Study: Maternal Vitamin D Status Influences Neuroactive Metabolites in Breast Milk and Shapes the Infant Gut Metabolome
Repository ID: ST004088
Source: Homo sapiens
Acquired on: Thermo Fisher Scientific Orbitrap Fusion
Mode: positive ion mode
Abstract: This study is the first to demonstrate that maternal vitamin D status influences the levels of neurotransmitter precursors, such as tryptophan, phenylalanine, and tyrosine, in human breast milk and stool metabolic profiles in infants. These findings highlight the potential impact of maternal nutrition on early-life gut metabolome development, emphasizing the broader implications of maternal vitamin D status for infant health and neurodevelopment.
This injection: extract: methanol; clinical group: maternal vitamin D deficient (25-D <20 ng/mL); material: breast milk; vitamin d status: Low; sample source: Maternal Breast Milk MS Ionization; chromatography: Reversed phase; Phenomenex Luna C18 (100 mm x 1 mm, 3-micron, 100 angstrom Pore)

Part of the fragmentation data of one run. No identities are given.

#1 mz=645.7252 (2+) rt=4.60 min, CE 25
167.034  149
186.077  69
197.045  111
202.078  121
204.087  514
274.092  1000
275.096  164
292.103  420
293.107  78
366.140  203

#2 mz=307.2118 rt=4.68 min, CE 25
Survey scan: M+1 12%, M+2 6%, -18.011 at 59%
153.003  25
155.019  186
171.014  1000
172.014  80
202.078  20
223.118  107
239.113  489
240.114  60
289.201  19
307.212  550

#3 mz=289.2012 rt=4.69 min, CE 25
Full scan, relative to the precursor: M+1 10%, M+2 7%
80.963  177
150.931  311
150.943  176
153.003  218
155.019  188
171.014  1000
198.161  174
202.078  589
227.201  239
239.112  186

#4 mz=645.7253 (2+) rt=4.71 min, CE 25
167.034  96
197.045  102
204.087  395
274.092  1000
275.095  118
292.103  410
366.139  205
495.182  244
496.185  68
657.234  249

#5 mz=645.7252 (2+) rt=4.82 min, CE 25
167.034  118
186.076  70
197.044  68
202.078  69
204.087  425
274.092  1000
275.096  90
292.103  377
366.140  200
495.182  69

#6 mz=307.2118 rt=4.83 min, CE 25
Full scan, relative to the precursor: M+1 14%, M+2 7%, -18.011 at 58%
153.003  30
155.019  173
156.019  17
171.014  1000
172.014  69
202.078  23
223.118  82
239.113  415
240.114  47
307.212  495

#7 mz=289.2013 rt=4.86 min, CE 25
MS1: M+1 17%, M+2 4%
57.070  207
144.904  203
150.933  179
153.004  176
155.019  212
171.014  1000
202.078  658
239.113  220
240.055  202
263.031  192

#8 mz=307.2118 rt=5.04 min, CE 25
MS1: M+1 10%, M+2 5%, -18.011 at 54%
153.003  304
155.019  181
171.014  1000
172.014  83
221.102  219
223.118  124
239.113  392
240.114  52
289.201  186
307.212  487

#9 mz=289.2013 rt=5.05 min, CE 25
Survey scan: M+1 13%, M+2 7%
59.957  162
141.002  208
150.930  185
153.004  261
167.056  165
171.014  1000
171.137  183
202.078  594
227.200  218
239.112  322

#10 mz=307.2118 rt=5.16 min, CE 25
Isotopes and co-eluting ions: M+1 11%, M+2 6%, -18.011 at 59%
153.003  33
155.019  155
156.019  13
171.014  1000
172.014  69
202.078  25
223.118  82
239.113  409
240.114  62
307.212  481

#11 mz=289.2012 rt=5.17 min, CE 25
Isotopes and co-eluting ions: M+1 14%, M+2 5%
118.871  234
150.931  264
150.952  206
153.003  236
155.019  226
160.080  208
171.014  1000
202.078  738
221.103  238
227.201  285

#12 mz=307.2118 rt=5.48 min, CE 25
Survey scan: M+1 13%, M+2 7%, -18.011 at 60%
153.003  25
155.019  169
171.014  1000
172.014  76
202.078  25
221.102  18
223.118  96
239.113  482
240.114  66
307.212  468

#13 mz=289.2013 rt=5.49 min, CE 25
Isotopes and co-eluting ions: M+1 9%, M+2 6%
58.971  195
71.085  223
94.885  164
171.014  1000
202.078  647
227.201  449
239.113  273

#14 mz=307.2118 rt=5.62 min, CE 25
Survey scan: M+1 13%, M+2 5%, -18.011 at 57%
153.003  35
155.019  153
171.014  1000
172.014  77
202.078  22
221.102  17
223.118  90
239.113  467
240.114  61
307.212  501

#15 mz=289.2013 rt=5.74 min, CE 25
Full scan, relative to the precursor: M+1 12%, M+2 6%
96.076  276
105.094  263
153.003  385
171.014  863
202.078  1000
210.943  275
225.249  281
227.201  547
277.322  278

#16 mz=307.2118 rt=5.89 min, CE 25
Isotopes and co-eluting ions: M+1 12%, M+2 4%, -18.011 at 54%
137.009  40
153.003  287
155.019  183
171.014  1000
172.014  75
221.102  220
223.118  108
239.113  363
289.201  177
307.212  407

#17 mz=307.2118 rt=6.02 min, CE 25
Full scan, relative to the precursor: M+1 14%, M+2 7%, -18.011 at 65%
153.003  25
155.019  169
171.014  1000
172.014  83
202.078  27
221.102  16
223.118  79
239.113  439
240.114  49
307.212  506

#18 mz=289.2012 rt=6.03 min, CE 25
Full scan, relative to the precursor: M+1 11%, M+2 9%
57.070  174
155.019  237
171.014  1000
202.078  572
227.200  461
239.113  368

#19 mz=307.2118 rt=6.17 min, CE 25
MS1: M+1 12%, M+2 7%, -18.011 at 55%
153.003  18
155.019  171
171.014  1000
172.014  72
202.078  27
223.118  83
239.113  446
240.114  55
289.201  12
307.212  472

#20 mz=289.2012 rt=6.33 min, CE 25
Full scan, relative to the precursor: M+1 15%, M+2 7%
141.003  171
171.014  1000
176.958  163
202.078  622
227.201  317
239.113  169

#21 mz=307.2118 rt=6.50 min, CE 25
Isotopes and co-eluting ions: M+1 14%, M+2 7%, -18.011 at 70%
153.003  28
155.019  183
171.014  1000
172.014  78
202.078  26
221.102  19
223.118  82
239.113  455
240.114  57
307.212  486

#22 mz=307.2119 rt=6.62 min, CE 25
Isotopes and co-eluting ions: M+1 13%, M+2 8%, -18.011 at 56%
137.009  47
153.003  286
155.019  155
171.014  1000
172.014  77
221.102  203
223.118  114
239.113  400
289.201  176
307.212  427

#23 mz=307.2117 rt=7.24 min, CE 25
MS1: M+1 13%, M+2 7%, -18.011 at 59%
137.008  44
153.003  284
155.019  221
171.014  1000
172.014  82
221.102  214
223.118  103
239.113  402
289.201  179
307.212  427

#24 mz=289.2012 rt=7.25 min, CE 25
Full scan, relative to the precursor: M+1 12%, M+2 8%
57.070  257
150.913  307
150.933  343
150.940  319
153.003  298
159.911  256
171.014  1000
202.078  993
271.169  251
274.829  253

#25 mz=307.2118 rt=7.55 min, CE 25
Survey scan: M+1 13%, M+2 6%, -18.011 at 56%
153.003  317
155.019  186
171.014  1000
172.014  90
221.102  214
223.118  127
239.113  388
289.201  199
290.204  59
307.212  438

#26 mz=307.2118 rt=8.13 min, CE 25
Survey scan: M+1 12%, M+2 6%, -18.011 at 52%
153.003  310
155.019  198
171.014  1000
172.014  77
221.102  243
223.118  124
239.113  354
240.114  49
289.201  162
307.212  396

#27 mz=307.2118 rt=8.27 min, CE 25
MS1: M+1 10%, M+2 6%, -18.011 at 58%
153.003  365
155.019  210
171.014  1000
172.014  58
221.102  225
223.118  132
239.113  383
240.114  50
289.201  161
307.212  420

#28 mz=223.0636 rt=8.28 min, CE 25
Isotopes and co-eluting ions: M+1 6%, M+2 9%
82.065  248
110.060  357
113.964  329
138.055  451
148.112  278
149.023  273
155.975  219
194.118  367
202.078  444
223.064  1000

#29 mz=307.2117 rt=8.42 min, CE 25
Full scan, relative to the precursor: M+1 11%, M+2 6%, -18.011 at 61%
153.003  27
155.019  141
156.018  14
171.014  1000
172.014  81
202.078  28
223.118  66
239.113  445
240.114  57
307.212  398

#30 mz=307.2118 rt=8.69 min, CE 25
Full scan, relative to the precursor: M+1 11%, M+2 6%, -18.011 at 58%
153.003  29
155.019  171
156.018  19
171.014  1000
172.014  78
202.078  31
223.118  76
239.113  431
240.114  57
307.212  493

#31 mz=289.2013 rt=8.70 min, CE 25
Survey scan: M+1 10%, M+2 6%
85.097  258
150.916  282
150.925  277
150.938  409
150.959  300
152.910  288
153.003  410
171.014  923
202.078  1000
219.764  272

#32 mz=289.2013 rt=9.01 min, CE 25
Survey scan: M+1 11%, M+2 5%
57.070  229
57.960  198
66.044  190
88.897  209
139.006  201
171.014  1000
202.078  756
220.922  226
227.201  246
239.113  332

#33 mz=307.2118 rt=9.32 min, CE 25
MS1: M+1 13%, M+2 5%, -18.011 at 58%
153.003  311
155.019  200
171.014  1000
172.014  82
221.102  195
223.118  125
239.113  390
240.114  62
289.201  191
307.212  497

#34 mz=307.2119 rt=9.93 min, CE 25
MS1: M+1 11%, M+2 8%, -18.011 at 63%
153.003  331
155.019  158
171.014  1000
172.014  76
202.078  66
221.102  209
223.118  113
239.113  392
289.201  190
307.212  506

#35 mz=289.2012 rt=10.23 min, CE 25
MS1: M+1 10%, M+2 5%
57.070  312
150.906  302
150.938  296
171.014  693
202.078  1000
227.201  473
243.959  317
245.083  370
252.178  252
269.773  323

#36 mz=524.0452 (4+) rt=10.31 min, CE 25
202.078  421
524.047  538
588.015  1000
588.349  676
588.684  534
643.706  248
649.376  563
649.711  557
650.046  300
650.715  261

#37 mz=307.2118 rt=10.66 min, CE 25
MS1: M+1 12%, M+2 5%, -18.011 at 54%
83.032  20
153.003  30
155.019  181
171.014  1000
172.013  73
202.078  71
223.118  94
239.113  499
240.114  85
307.212  481

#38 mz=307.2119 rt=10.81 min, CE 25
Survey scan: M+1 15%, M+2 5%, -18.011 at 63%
153.003  292
155.019  190
171.014  1000
172.014  76
202.078  97
221.102  235
223.118  115
239.113  495
289.202  134
307.212  553

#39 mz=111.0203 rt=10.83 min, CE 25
72.937  72
77.999  275
78.999  29
87.004  1000
88.004  705
90.948  121
96.009  58
97.009  188
108.958  58
111.020  16

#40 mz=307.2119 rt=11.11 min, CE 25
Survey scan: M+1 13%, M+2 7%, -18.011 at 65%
153.003  33
155.019  184
171.014  1000
172.014  80
194.030  36
202.078  92
223.118  85
239.113  474
240.115  70
307.212  571

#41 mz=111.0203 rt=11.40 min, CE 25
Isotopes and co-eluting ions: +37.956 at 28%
72.937  85
77.999  286
87.004  1000
88.004  738
90.948  149
96.009  64
97.009  167
98.961  20
99.948  19
108.958  62

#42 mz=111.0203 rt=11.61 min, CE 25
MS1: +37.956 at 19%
72.937  89
77.999  294
78.999  36
87.004  1000
88.004  626
90.948  144
96.009  48
97.009  213
99.948  19
108.958  69

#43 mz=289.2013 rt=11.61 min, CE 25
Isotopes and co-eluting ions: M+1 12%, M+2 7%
57.070  337
150.899  271
150.930  313
160.881  323
166.206  263
171.014  385
185.131  278
194.967  279
202.078  1000
215.986  264

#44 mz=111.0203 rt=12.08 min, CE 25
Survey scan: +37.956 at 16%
72.937  107
77.999  288
78.999  31
87.004  1000
88.004  661
90.948  149
96.009  48
97.009  178
98.961  30
108.958  77

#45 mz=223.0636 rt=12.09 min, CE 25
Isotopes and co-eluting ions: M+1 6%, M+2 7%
113.964  1000
132.959  171
141.958  696
155.975  379
156.982  238
159.969  276
177.956  223
200.972  293
202.078  231
223.064  285

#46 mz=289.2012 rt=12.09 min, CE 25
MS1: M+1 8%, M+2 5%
115.059  271
131.040  275
143.915  289
150.915  295
150.935  299
154.084  273
157.083  284
159.945  255
202.078  1000

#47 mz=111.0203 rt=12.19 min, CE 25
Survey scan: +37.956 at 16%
72.937  94
77.999  370
78.999  37
87.004  1000
88.004  647
90.948  142
96.009  43
97.009  182
99.948  30
108.958  60

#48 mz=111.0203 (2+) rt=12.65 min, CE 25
77.999  319
87.004  1000
88.004  631
97.010  146
98.512  117
99.512  140
113.964  686
115.964  272
131.974  283
133.975  119

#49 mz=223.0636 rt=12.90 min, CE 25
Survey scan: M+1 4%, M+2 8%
113.964  195
131.974  94
141.959  103
155.975  120
159.969  130
177.127  1000
177.956  95
178.131  216
200.972  86
223.064  76

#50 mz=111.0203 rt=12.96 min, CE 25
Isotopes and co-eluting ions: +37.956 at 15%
72.937  86
77.999  281
78.999  37
87.004  1000
88.004  506
90.948  169
96.009  37
97.010  157
99.948  26
108.958  70

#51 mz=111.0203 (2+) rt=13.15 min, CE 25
77.999  255
87.004  1000
88.004  557
97.010  156
98.512  160
99.512  134
113.964  684
115.964  239
131.974  256
133.975  93

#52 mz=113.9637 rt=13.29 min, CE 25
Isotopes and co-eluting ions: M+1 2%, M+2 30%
69.070  57
71.029  61
72.937  39
73.047  274
79.021  41
79.054  40
86.060  45
91.000  33
91.057  1000
96.081  35

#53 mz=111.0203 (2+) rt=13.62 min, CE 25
87.004  1000
96.009  489
97.009  635
98.512  592
106.015  178
108.518  248
113.964  685
115.964  275
131.974  582
133.975  170

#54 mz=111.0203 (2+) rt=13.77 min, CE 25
87.004  1000
96.009  471
97.010  640
98.512  611
106.015  143
108.518  223
113.964  689
115.964  241
131.974  672
133.975  154

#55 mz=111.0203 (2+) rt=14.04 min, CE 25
87.004  1000
96.009  443
97.009  617
98.512  607
106.015  139
108.517  161
113.964  640
115.964  254
131.974  553
133.975  158

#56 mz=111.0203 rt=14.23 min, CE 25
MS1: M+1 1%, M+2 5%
57.935  22
69.045  31
72.937  110
77.999  335
87.004  1000
88.004  514
90.948  156
96.009  35
97.009  121
108.958  73

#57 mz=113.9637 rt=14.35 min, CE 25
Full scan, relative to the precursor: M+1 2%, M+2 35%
68.050  673
69.070  934
71.029  649
72.937  495
79.055  587
86.060  923
91.057  1000
96.081  760
97.065  373
105.931  334

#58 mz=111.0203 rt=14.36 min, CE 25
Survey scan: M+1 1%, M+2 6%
69.045  21
72.937  82
77.999  304
78.999  35
87.004  1000
88.004  524
90.948  145
96.009  74
97.009  153
108.958  66

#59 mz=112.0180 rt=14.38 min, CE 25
54.914  37
57.935  44
69.070  61
70.065  44
78.999  45
79.997  38
88.004  1000
89.002  825
97.010  391
98.007  207

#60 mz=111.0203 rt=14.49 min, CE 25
69.045  24
72.937  111
77.999  308
87.004  1000
88.004  476
90.948  142
96.009  49
97.009  141
99.948  20
108.958  82

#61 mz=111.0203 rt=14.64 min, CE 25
69.045  44
72.937  105
87.004  1000
88.004  72
90.948  168
96.009  506
97.009  576
106.015  113
108.958  97
111.020  55

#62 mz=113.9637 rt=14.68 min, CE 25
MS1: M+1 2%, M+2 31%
68.050  562
69.070  1000
79.054  647
80.034  914
86.060  803
90.948  426
91.001  328
91.057  612
96.081  715
99.006  579

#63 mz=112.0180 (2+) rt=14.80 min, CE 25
88.004  1000
89.002  697
97.009  336
98.007  233
99.512  347
100.510  221
115.964  522
116.972  155
117.959  352
133.975  201

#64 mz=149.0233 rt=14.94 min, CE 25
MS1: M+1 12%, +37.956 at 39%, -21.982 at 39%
65.039  178
91.054  416
93.070  191
95.049  272
103.039  159
119.051  133
120.081  218
121.028  146
149.023  1000

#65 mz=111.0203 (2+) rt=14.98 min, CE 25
77.999  271
87.004  1000
88.004  472
97.010  131
98.512  204
99.512  154
113.964  628
115.964  208
131.974  260
133.975  92

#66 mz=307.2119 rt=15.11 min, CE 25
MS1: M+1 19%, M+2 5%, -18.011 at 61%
150.935  147
153.003  226
155.019  225
157.036  104
171.014  1000
202.078  321
221.103  142
239.113  313
289.201  196
307.212  364

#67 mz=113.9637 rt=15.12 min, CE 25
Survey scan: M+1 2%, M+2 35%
62.024  440
68.050  721
69.070  1000
71.029  990
79.054  613
86.060  628
90.001  690
90.948  472
91.001  410
96.081  851

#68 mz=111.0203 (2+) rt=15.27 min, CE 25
77.999  318
87.004  1000
88.004  489
89.507  105
97.009  154
98.512  222
99.512  168
113.964  685
115.964  214
131.974  255

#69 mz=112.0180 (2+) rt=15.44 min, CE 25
88.004  1000
89.002  712
97.010  253
98.007  207
99.512  347
100.510  236
115.964  399
117.959  306
133.975  173
135.970  123

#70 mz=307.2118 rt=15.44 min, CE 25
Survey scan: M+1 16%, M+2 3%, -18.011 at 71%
126.115  161
150.900  141
150.932  253
150.939  216
153.003  355
171.014  1000
182.935  141
202.078  423
221.103  213
239.113  390

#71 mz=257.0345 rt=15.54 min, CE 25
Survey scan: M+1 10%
123.077  338
123.969  351
142.007  376
155.142  343
159.969  445
182.096  431
188.014  924
202.078  1000
211.030  452
212.850  487

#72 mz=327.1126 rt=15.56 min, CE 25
89.060  76
95.016  53
98.984  1000
133.086  48
174.992  244
188.013  79
202.078  102
251.001  84
257.992  36
296.199  39

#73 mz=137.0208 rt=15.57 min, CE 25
95.049  61
109.011  364
137.025  1000

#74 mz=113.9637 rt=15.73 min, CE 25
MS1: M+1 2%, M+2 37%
68.050  748
69.070  1000
72.937  486
79.054  383
80.034  941
86.060  422
91.058  426
96.081  348
99.006  626
110.964  430

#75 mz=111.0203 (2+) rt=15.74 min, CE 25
77.999  278
87.004  1000
88.004  413
89.507  89
97.009  111
98.512  229
99.512  170
113.964  672
115.964  188
131.974  247

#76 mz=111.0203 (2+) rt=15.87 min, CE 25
77.999  303
87.004  1000
88.004  474
89.507  101
97.009  140
98.512  252
99.512  151
113.964  750
115.964  215
131.974  271

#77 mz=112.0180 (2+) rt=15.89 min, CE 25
88.004  1000
88.503  165
89.002  606
97.010  263
98.007  222
99.512  318
100.510  214
115.964  417
117.959  310
133.975  166

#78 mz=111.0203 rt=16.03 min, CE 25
69.045  40
72.937  85
77.999  264
87.004  1000
88.004  436
90.948  163
96.009  47
97.009  141
102.956  21
108.958  85

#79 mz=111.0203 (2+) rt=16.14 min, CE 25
87.004  1000
96.009  546
97.009  612
98.512  832
99.512  165
108.518  309
113.964  786
115.964  257
131.974  596
133.975  155

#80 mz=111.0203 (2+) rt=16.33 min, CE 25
87.004  1000
96.009  513
97.009  693
98.512  882
99.512  200
108.518  326
113.964  751
115.964  256
131.974  622
154.990  212

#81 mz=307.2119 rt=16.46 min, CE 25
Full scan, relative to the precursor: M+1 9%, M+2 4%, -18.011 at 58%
68.047  188
150.937  229
153.003  226
155.019  186
171.014  1000
202.078  524
221.102  198
239.113  384
277.347  189
307.212  442

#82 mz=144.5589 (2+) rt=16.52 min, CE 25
62.929  147
70.065  136
88.024  54
98.060  453
99.044  80
100.076  71
121.966  1000
122.019  98
173.544  82
202.078  123

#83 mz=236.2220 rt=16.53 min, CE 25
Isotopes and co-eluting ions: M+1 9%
59.082  204
100.876  192
114.992  226
150.935  292
150.957  220
172.977  398
195.088  1000
196.940  205
202.078  503
213.922  189

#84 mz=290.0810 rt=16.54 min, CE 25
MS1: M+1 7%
127.992  181
146.002  1000
169.019  153
192.008  214
202.078  220
210.019  752
233.035  149
246.055  219
263.094  895
290.080  183

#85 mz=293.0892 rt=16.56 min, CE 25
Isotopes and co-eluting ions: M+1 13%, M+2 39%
101.060  573
137.092  330
150.920  314
150.932  536
153.967  303
189.006  402
191.021  1000
202.078  819
209.032  344
263.093  320

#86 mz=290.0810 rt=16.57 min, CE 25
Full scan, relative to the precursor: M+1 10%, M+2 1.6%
146.002  589
146.974  196
150.932  257
185.026  468
192.008  476
202.078  408
205.052  206
245.084  1000
263.094  957
264.096  214

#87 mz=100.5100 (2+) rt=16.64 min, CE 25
55.054  106
56.747  17
59.049  89
59.061  36
60.044  1000
72.081  27
83.086  114
170.441  17
173.540  20
173.547  38

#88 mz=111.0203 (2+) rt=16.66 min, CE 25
77.999  330
87.004  1000
88.004  536
97.010  165
98.512  254
99.512  225
113.964  667
115.964  207
131.974  251
133.974  93

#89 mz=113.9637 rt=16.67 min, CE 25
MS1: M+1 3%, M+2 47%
68.049  652
69.070  755
71.029  1000
79.054  531
86.060  529
90.001  288
91.001  521
96.081  700

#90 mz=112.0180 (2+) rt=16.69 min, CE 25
88.004  1000
88.503  218
89.002  780
97.009  247
98.007  210
99.512  344
100.510  281
115.964  461
117.959  249
133.975  180

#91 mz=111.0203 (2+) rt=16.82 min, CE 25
77.999  280
87.004  1000
88.004  531
89.507  96
97.010  136
98.512  282
99.512  184
113.964  654
115.964  222
131.974  247

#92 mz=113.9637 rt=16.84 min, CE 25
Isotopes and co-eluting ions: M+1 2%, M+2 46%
68.050  632
68.986  311
69.070  847
71.029  1000
79.054  723
86.060  498
90.001  486
91.001  292
96.081  633

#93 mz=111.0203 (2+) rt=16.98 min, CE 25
77.999  314
87.004  1000
88.004  562
97.009  166
98.512  275
99.512  247
113.964  670
115.964  238
131.974  271
133.975  105

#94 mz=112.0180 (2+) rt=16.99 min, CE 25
97.009  1000
98.007  726
99.512  361
106.015  264
108.518  559
109.515  366
115.964  442
117.959  263
133.974  310
135.970  218

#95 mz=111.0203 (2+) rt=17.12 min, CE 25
77.999  268
87.004  1000
88.004  501
97.010  203
98.512  251
99.512  209
113.964  666
115.964  236
131.974  275
133.975  105

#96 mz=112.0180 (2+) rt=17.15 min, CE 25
88.004  1000
89.002  705
97.009  269
98.007  201
99.512  434
100.510  270
115.964  437
116.972  147
117.959  272
133.975  220

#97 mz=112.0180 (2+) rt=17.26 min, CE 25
97.009  1000
98.007  610
99.512  317
106.015  235
108.517  451
109.515  389
115.964  354
117.959  201
133.975  270
173.545  200

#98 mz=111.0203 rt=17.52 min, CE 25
69.045  70
72.937  87
77.999  262
87.004  1000
88.004  667
90.948  133
96.009  49
97.010  217
108.958  70
111.020  24

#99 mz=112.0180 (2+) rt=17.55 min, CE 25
88.004  1000
88.503  168
89.002  648
97.009  257
98.007  232
99.512  317
100.510  245
115.964  410
117.959  292
133.975  183

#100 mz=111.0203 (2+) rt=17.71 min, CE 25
87.004  944
96.009  472
97.009  716
98.512  1000
99.512  237
108.518  389
113.964  814
115.964  364
131.974  664
154.990  209

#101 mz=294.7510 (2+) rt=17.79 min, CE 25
83.086  192
85.101  223
173.542  200
202.078  485
207.464  176
220.129  945
227.289  184
238.140  1000
482.450  190
578.323  190

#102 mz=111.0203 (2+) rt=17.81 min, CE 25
77.999  312
87.004  1000
88.004  696
89.507  128
97.009  210
98.512  292
99.512  239
113.964  712
115.964  277
131.974  282

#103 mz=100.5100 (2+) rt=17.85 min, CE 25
55.054  88
59.049  21
59.060  20
60.044  1000
67.481  16
72.081  28
83.086  76
130.727  15
173.545  31
173.552  17

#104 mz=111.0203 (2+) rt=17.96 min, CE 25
87.004  995
96.009  542
97.009  818
98.512  1000
99.512  263
108.517  405
111.020  277
113.964  889
115.964  350
131.974  666

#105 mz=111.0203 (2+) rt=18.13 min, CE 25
87.004  1000
96.009  487
97.009  769
98.512  811
99.512  277
108.517  373
113.964  748
115.964  307
131.974  598
133.975  191

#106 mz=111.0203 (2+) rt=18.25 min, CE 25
87.004  1000
96.009  524
97.010  785
98.512  894
99.512  223
108.518  508
113.964  725
115.964  342
131.974  657
154.990  228

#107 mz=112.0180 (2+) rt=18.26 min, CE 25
88.004  1000
89.002  698
97.009  310
98.007  180
99.512  293
100.510  280
115.964  435
117.959  292
133.975  211
135.970  156

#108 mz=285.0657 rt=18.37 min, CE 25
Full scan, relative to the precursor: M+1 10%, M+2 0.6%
97.860  288
118.967  438
140.960  295
179.001  268
188.013  289
193.113  274
202.078  905
244.011  356
261.107  407
262.074  1000

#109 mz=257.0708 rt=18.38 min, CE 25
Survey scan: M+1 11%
68.031  375
104.863  331
126.936  293
179.121  314
202.078  1000

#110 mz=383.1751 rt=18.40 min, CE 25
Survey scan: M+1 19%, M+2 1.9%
159.982  550
188.013  834
195.994  437
198.035  559
202.078  1000
216.044  987
246.132  400
377.439  370
383.175  407

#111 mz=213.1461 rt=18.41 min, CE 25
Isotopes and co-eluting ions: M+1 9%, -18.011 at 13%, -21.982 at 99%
90.903  137
130.933  217
131.930  422
133.934  97
148.943  264
148.969  97
149.940  686
150.935  183
202.078  237
213.146  1000

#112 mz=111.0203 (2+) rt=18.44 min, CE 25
87.004  1000
96.009  455
97.009  863
98.512  932
99.512  327
108.518  507
111.020  305
113.964  737
115.964  391
131.974  622

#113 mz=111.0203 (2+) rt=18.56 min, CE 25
77.999  359
87.004  1000
88.004  657
97.010  194
98.512  237
99.512  277
113.964  659
115.964  302
131.974  299
133.975  132

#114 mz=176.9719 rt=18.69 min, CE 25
86.919  27
101.070  28
113.068  31
114.972  45
121.028  106
136.021  296
149.023  1000

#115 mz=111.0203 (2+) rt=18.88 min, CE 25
77.999  319
87.004  1000
88.004  786
97.010  256
98.512  243
99.512  359
113.964  768
115.964  370
131.974  300
133.975  156

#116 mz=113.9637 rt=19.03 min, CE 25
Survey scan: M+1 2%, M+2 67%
55.054  328
68.050  344
69.070  1000
71.029  934
79.054  718
86.060  926
91.001  559
91.058  506
96.081  536
97.065  325

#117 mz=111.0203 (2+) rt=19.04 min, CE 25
77.999  323
87.004  1000
88.004  740
97.009  201
98.512  261
99.512  244
113.964  665
115.964  326
131.974  282
133.975  135

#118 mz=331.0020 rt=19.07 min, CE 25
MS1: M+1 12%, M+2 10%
98.984  1000
100.988  30
153.003  35
171.014  131
174.992  106
176.989  193
239.113  51
252.997  67
254.994  30
307.212  78
